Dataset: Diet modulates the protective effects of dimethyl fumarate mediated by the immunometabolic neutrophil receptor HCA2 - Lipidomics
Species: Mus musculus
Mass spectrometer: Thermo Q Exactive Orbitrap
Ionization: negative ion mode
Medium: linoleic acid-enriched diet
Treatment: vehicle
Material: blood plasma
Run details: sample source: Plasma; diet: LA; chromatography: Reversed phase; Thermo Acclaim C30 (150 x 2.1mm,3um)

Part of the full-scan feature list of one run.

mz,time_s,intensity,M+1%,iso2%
1268.561,919,1.7e5,-,-
900.599,919,1.1e5,-,-
892.568,923,2.1e5,-,-
872.579,923,1.8e5,-,-
825.665,923,1.1e5,-,-
960.557,923,9.9e4,-,-
1028.544,923,9.0e4,-,-
664.590,926,9.0e5,46,-
910.658,926,7.9e5,51,-
842.674,926,7.5e5,-,-
1484.920,926,6.7e5,86,36
618.584,926,6.5e5,44,-
910.597,926,5.7e5,-,-
1032.621,926,5.4e5,-,-
942.637,926,5.3e5,64,-
912.595,926,4.7e5,-,-
824.581,926,3.8e5,59,-
1100.609,926,3.1e5,-,-
905.683,926,2.8e5,-,-
978.648,926,2.2e5,-,-
681.580,926,1.7e5,-,-
968.714,926,1.3e5,-,-
1046.634,926,8.2e4,-,-
894.662,929,3.2e5,53,-
850.655,929,2.6e5,57,48
866.630,929,1.3e5,-,-
880.691,929,1.1e5,-,-
742.578,929,1.1e5,-,-
882.584,929,1.1e5,63,-
857.763,929,8.4e4,-,-
950.570,929,7.4e4,-,-
1146.610,929,6.7e4,-,-
987.637,929,6.5e4,-,-
962.649,929,6.3e4,-,-
995.667,933,8.7e5,59,18
799.670,933,8.7e5,54,20
1129.627,933,6.5e5,-,-
1063.654,933,6.4e5,51,16
1062.643,933,5.6e5,-,-
814.600,933,5.5e5,50,-
1131.641,933,5.1e5,46,14
1197.615,933,5.0e5,65,70
620.600,933,3.6e5,40,-
1265.601,933,3.2e5,-,-
1267.615,933,2.8e5,-,-
840.614,933,2.4e5,47,-
1333.589,933,2.4e5,65,88
668.621,933,1.8e5,-,-
1809.348,933,9.7e4,-,-
857.611,933,9.7e4,-,-
1121.608,933,8.7e4,-,-
1255.571,933,8.7e4,-,-
1323.558,933,8.7e4,-,-
917.645,933,8.6e4,51,-
1119.595,933,8.4e4,-,-
1187.585,933,8.1e4,-,-
1077.668,933,7.8e4,-,-
1078.623,933,7.4e4,-,-
2080.284,933,7.1e4,-,-
1009.678,933,7.0e4,-,-
1145.657,933,7.0e4,-,-
1257.579,933,6.6e4,-,-
1349.619,933,5.8e4,-,-
1393.560,933,5.4e4,-,-
666.605,936,4.1e5,43,-
804.578,936,2.6e5,-,-
1401.576,936,1.9e5,75,-
1469.565,936,1.1e5,79,-
1053.620,936,1.0e5,-,-
1537.553,936,9.8e4,-,-
1189.592,936,8.0e4,-,-
1213.645,936,6.4e4,-,-
901.601,936,5.3e4,-,-
1605.534,936,5.3e4,-,-
1459.538,936,4.3e4,-,-
1383.875,938,1.8e5,80,-
1632.894,938,1.2e5,71,-
657.581,938,1.1e5,-,-
1036.573,938,4.1e4,-,-
640.591,940,5.5e5,45,10
594.585,940,3.2e5,43,-
1564.909,940,2.0e5,88,46
1279.619,940,1.1e5,73,-
630.562,940,1.1e5,-,-
1451.862,940,8.8e4,75,-
1415.593,940,8.7e4,69,82
842.630,940,8.3e4,-,-
1551.572,940,5.7e4,56,-
826.636,940,5.2e4,-,-
1104.559,940,4.4e4,-,-
1619.551,940,3.7e4,-,-
727.623,943,1.1e6,52,-
886.657,943,9.2e5,65,17
702.605,943,8.5e5,42,10
754.659,943,8.1e5,51,13
939.683,943,4.4e5,63,-
778.620,943,4.1e5,43,-
958.811,943,3.2e5,64,-
824.611,943,3.0e5,56,-
1007.670,943,2.7e5,55,-
